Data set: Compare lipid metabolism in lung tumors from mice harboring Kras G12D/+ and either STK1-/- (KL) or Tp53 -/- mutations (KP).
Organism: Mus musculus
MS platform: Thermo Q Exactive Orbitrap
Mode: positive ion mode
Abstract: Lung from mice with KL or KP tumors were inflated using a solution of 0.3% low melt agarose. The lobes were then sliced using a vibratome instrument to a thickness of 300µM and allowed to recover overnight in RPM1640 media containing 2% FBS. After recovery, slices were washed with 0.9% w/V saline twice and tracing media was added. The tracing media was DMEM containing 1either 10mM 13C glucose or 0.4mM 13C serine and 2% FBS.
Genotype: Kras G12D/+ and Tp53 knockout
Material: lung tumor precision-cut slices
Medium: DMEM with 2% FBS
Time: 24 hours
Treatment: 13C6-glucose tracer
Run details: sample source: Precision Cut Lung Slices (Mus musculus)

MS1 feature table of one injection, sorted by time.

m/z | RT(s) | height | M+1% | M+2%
789.621 | 815 | 1.5e6 | - | -
1183.846 | 815 | 1.2e6 | - | -
668.655 | 815 | 1.1e6 | - | -
901.726 | 816 | 8.3e6 | - | -
833.711 | 816 | 6.7e6 | 55 | 17
800.617 | 816 | 4.3e6 | 47 | 16
932.807 | 816 | 3.2e6 | - | -
650.644 | 816 | 1.3e6 | 62 | -
883.758 | 816 | 1.1e6 | - | -
568.530 | 816 | 9.2e5 | - | -
903.812 | 816 | 9.1e5 | - | -
850.669 | 816 | 3.9e6 | - | -
972.801 | 816 | 3.7e6 | - | -
861.682 | 816 | 3.0e6 | 50 | -
921.713 | 816 | 2.1e6 | 40 | -
812.696 | 816 | 1.9e6 | - | -
845.721 | 816 | 1.8e6 | - | -
905.800 | 816 | 1.8e6 | - | -
942.806 | 816 | 1.3e6 | 45 | -
780.672 | 816 | 1.2e6 | - | -
764.599 | 816 | 8.0e5 | - | -
905.738 | 817 | 6.6e6 | - | -
598.540 | 817 | 2.1e6 | - | -
647.501 | 817 | 8.9e5 | 49 | -
902.729 | 817 | 5.1e6 | 51 | -
907.808 | 817 | 1.6e6 | - | -
761.589 | 817 | 9.6e5 | - | -
874.654 | 818 | 4.9e6 | 52 | -
625.519 | 818 | 4.5e6 | 46 | -
798.682 | 818 | 3.5e6 | 59 | 17
851.672 | 818 | 2.0e6 | 33 | -
848.616 | 818 | 1.0e6 | - | -
862.744 | 818 | 9.7e5 | 56 | -
934.814 | 818 | 9.1e5 | - | -
596.598 | 818 | 5.5e6 | 52 | 27
832.241 | 818 | 5.1e6 | 69 | 58
617.512 | 818 | 3.9e6 | 33 | -
826.669 | 818 | 2.9e6 | 55 | 32
859.727 | 818 | 2.8e6 | 59 | 27
917.701 | 818 | 2.4e6 | - | -
795.705 | 818 | 1.9e6 | - | -
731.651 | 818 | 1.5e6 | 55 | -
651.630 | 818 | 1.2e6 | - | -
803.730 | 818 | 1.2e6 | 41 | 92
627.607 | 818 | 1.0e6 | - | -
913.789 | 818 | 9.1e5 | - | -
625.600 | 818 | 8.6e5 | - | -
889.805 | 818 | 8.2e5 | - | -
668.595 | 819 | 8.5e6 | 48 | 19
632.616 | 819 | 2.6e6 | 38 | -
610.592 | 819 | 1.9e6 | 47 | -
705.661 | 819 | 1.1e6 | 52 | -
1528.362 | 819 | 1.1e6 | 76 | -
891.668 | 819 | 1.1e6 | - | -
590.563 | 819 | 1.0e6 | - | -
913.828 | 819 | 9.1e5 | - | -
684.569 | 819 | 9.1e5 | - | -
623.593 | 819 | 9.0e5 | - | -
599.543 | 819 | 8.9e5 | - | -
595.530 | 819 | 3.2e6 | 39 | -
620.522 | 819 | 1.6e6 | 53 | -
797.712 | 819 | 9.7e5 | - | -
650.572 | 819 | 8.7e5 | - | -
759.638 | 819 | 8.4e5 | - | -
1292.220 | 820 | 1.8e6 | 101 | 44
634.623 | 820 | 8.8e5 | - | -
592.570 | 820 | 8.2e5 | - | -
1548.336 | 820 | 8.1e5 | 79 | -
631.612 | 821 | 4.3e6 | - | -
863.771 | 821 | 2.0e6 | - | -
890.664 | 821 | 1.6e6 | - | -
938.794 | 821 | 1.2e6 | - | -
845.674 | 821 | 8.4e6 | 55 | -
902.808 | 821 | 2.8e6 | - | -
640.624 | 821 | 2.6e6 | 42 | -
652.633 | 821 | 9.8e5 | - | -
799.718 | 821 | 8.1e5 | - | -
881.780 | 822 | 4.6e6 | - | -
920.710 | 822 | 3.4e6 | - | -
666.585 | 822 | 2.1e6 | 62 | -
933.810 | 822 | 2.0e6 | - | -
825.734 | 822 | 1.6e6 | 70 | 105
1630.394 | 822 | 8.1e5 | 81 | -
823.667 | 822 | 3.6e6 | 67 | 20
829.747 | 822 | 2.0e6 | 45 | 52
535.509 | 822 | 1.8e6 | 52 | -
570.546 | 822 | 1.5e6 | 47 | -
876.661 | 822 | 1.3e6 | - | -
824.617 | 823 | 3.6e6 | 57 | -
916.679 | 823 | 2.8e6 | 46 | 15
807.705 | 823 | 1.5e6 | 40 | -
837.683 | 823 | 7.5e6 | 50 | -
821.721 | 823 | 4.1e6 | 47 | 52
553.520 | 823 | 1.6e6 | - | -
919.688 | 823 | 1.1e6 | - | -
804.697 | 824 | 6.0e6 | 64 | 29
669.545 | 824 | 1.8e6 | 41 | -
926.761 | 824 | 1.4e6 | 60 | -
824.730 | 824 | 1.1e6 | - | -
791.627 | 824 | 9.8e5 | - | -
